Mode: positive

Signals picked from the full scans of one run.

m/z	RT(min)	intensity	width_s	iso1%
524.007	6.47	1.7e4	2	-
997.584	6.47	1.7e4	2	-
491.310	6.47	1.5e4	2	58
289.658	6.47	1.3e4	4	33
251.152	6.47	1.0e4	3	-
184.072	6.47	8.4e3	3	-
395.254	6.47	6.6e3	3	-
715.892	6.47	4.5e3	3	82
240.622	6.47	3.9e3	3	-
271.650	6.47	3.7e3	3	-
981.603	6.47	3.5e3	2	-
420.287	6.48	2.3e4	3	21
364.259	6.48	1.2e4	3	19
479.295	6.48	1.2e4	2	40
476.746	6.48	1.1e4	4	-
875.583	6.48	1.0e4	2	42
494.218	6.48	1.0e4	3	41
717.941	6.48	1.0e4	2	84
518.770	6.48	8.1e3	3	-
736.917	6.48	7.9e3	2	76
449.782	6.48	7.2e3	2	-
510.286	6.48	6.9e3	2	61
468.254	6.48	6.0e3	2	81
870.487	6.48	5.7e3	3	47
460.499	6.48	5.6e3	2	-
477.776	6.48	4.6e3	3	-
345.167	6.48	4.4e3	4	-
509.285	6.48	3.5e3	3	-
770.958	6.48	3.5e3	2	85
852.480	6.48	3.3e3	2	-
417.235	6.48	2.1e4	3	19
284.295	6.48	2.1e4	2	20
474.228	6.48	2.0e4	4	-
257.601	6.48	1.4e4	4	23
247.630	6.48	1.1e4	5	-
230.638	6.48	1.1e4	4	39
451.213	6.48	8.7e3	4	19
508.283	6.48	6.3e3	3	-
694.887	6.48	5.7e3	2	74
897.558	6.48	4.8e3	3	-
729.437	6.48	4.4e3	1	-
415.191	6.48	4.1e3	2	-
482.584	6.48	3.8e3	2	-
645.280	6.48	3.7e3	5	47
935.515	6.48	3.5e3	2	-
506.276	6.49	1.4e4	4	44
539.241	6.49	1.2e4	3	-
761.584	6.49	4.4e3	20	-
788.613	6.49	3.7e3	9	-
552.321	6.49	3.6e3	5	-
544.233	6.49	5.6e3	4	-
566.313	6.49	4.1e3	4	-
530.321	6.50	2.6e4	2	25
525.300	6.50	1.0e4	6	-
513.284	6.50	7.1e3	3	-
448.338	6.50	5.5e3	7	-
564.292	6.50	4.0e3	4	-
317.206	6.50	3.8e3	4	-
725.554	6.50	3.4e3	8	-
810.593	6.50	3.3e3	4	44
548.372	6.52	9.5e3	3	29
570.352	6.52	5.1e3	2	-
471.328	6.52	5.1e3	13	-
594.350	6.52	2.6e4	2	27
301.610	6.52	4.3e3	5	-
503.291	6.53	1.2e4	4	-
305.662	6.53	1.1e4	3	34
468.308	6.53	7.6e3	4	21
363.318	6.53	7.3e3	3	-
303.232	6.53	3.9e3	3	-
278.604	6.53	3.7e3	4	-
300.992	6.53	9.3e3	4	18
158.961	6.53	4.0e3	24	-
603.540	6.54	3.2e3	3	48
510.355	6.54	1.4e4	6	24
406.273	6.55	1.6e4	3	19
259.153	6.55	4.7e3	3	-
421.233	6.55	3.8e3	30	-
399.177	6.55	1.1e4	3	19
383.406	6.55	1.1e4	2	-
272.666	6.55	5.6e3	3	50
229.142	6.55	4.0e3	4	-
305.248	6.55	3.6e3	4	-
411.094	6.56	2.3e4	3	33
355.067	6.56	4.7e3	3	-
563.299	6.56	4.7e3	6	-
371.101	6.56	4.6e3	3	39
581.305	6.56	1.1e4	3	-
637.265	6.56	9.4e3	5	26
621.298	6.56	8.2e3	6	30
319.136	6.56	6.5e3	6	34
301.141	6.56	5.4e3	5	-
272.933	6.56	4.4e3	2	-
237.002	6.56	3.3e3	3	-
574.313	6.57	7.2e3	4	31
342.336	6.57	1.6e4	3	21
232.927	6.57	4.0e3	8	-
126.990	6.57	3.8e3	10	-
317.209	6.58	3.3e3	27	-
427.304	6.58	5.5e3	16	-
709.496	6.58	3.3e3	3	-
326.378	6.59	9.2e3	3	23
491.288	6.59	3.7e3	3	46
703.578	6.60	5.4e3	4	-
512.307	6.60	4.6e3	3	65
461.226	6.61	5.0e3	4	-
400.338	6.61	4.4e3	2	-
229.139	6.61	4.0e3	1	-
824.536	6.61	3.5e3	3	49
528.309	6.61	6.4e3	1	28
725.556	6.61	3.8e3	4	-
565.255	6.62	9.0e3	4	25
501.233	6.62	6.2e3	3	-
504.288	6.62	5.1e3	1	-
502.763	6.62	4.2e3	3	-
390.275	6.62	3.9e3	4	29
965.558	6.62	3.8e3	3	61
808.578	6.62	3.6e3	5	45
483.287	6.62	2.1e4	3	52
292.300	6.62	1.8e4	4	20
464.818	6.62	1.5e4	3	-
243.647	6.62	1.4e4	3	-
443.246	6.62	1.2e4	4	-
441.208	6.62	8.6e3	4	24
310.309	6.62	7.3e3	4	23
782.561	6.62	6.9e3	4	40
446.301	6.62	5.9e3	4	-
465.815	6.62	4.0e3	3	-
365.302	6.62	3.8e3	3	-
279.609	6.62	3.8e3	6	-
587.236	6.62	3.4e3	4	44
482.234	6.63	1.5e4	4	-
243.644	6.63	1.4e4	4	41
270.609	6.63	1.2e4	4	29
440.409	6.63	7.8e3	3	31
520.236	6.63	7.7e3	4	44
711.404	6.63	3.3e3	2	-
273.667	6.63	2.1e4	4	30
780.514	6.63	6.6e3	3	-
505.320	6.63	3.8e3	3	52
788.621	6.64	3.9e3	7	-
400.305	6.64	3.5e3	18	-
253.633	6.65	8.3e3	4	-
463.212	6.65	4.8e3	3	-
632.321	6.65	4.7e3	3	34
490.289	6.65	7.2e3	3	-
489.360	6.65	6.1e3	36	-
261.130	6.65	3.7e3	11	-
160.986	6.66	3.3e3	23	-
309.278	6.66	5.9e3	3	-
736.480	6.67	8.4e3	4	40
810.560	6.67	6.5e3	3	47
413.268	6.67	3.2e3	12	-
274.656	6.68	1.1e4	3	-
766.528	6.68	1.0e4	4	42
272.933	6.68	4.3e3	6	-
343.226	6.70	1.0e4	3	22
692.456	6.70	7.9e3	3	34
172.112	6.70	3.9e3	3	-
722.502	6.70	1.6e4	4	38
394.350	6.70	7.8e3	3	-
327.578	6.70	5.8e3	2	-
330.248	6.70	5.8e3	4	-
345.197	6.70	4.7e3	3	18
366.321	6.70	3.9e3	4	24
151.096	6.71	1.1e4	3	-
343.222	6.71	1.0e4	3	22
184.003	6.71	7.9e3	31	-
389.220	6.71	6.8e3	3	19
150.101	6.71	4.2e3	5	-
727.458	6.71	3.7e3	4	44
678.478	6.72	2.2e4	4	35
464.536	6.72	1.9e4	3	-
228.233	6.72	1.5e4	3	-
665.469	6.72	5.5e3	4	-
261.127	6.72	3.8e3	2	-
683.433	6.73	4.6e3	4	34
471.332	6.73	3.3e3	11	-
648.430	6.73	6.9e3	4	34
273.667	6.73	4.1e3	3	-
243.647	6.73	3.7e3	5	-
231.907	6.73	3.6e3	3	-
506.326	6.74	9.9e3	4	-
217.104	6.74	5.3e3	15	-
709.489	6.74	3.4e3	13	-
272.936	6.74	4.7e3	8	-
185.114	6.75	6.3e3	16	-
639.409	6.75	5.9e3	5	36
245.635	6.75	5.1e3	5	-
426.358	6.75	4.3e3	4	-
474.296	6.75	3.9e3	5	-
229.142	6.75	4.8e3	7	-
595.381	6.76	7.3e3	4	34
604.404	6.77	6.0e3	4	33
494.322	6.77	2.2e4	4	21
604.411	6.77	5.3e3	4	37
546.400	6.78	2.5e4	4	27
551.355	6.79	8.6e3	4	28
677.337	6.79	5.9e3	3	41
264.644	6.79	6.4e3	2	-
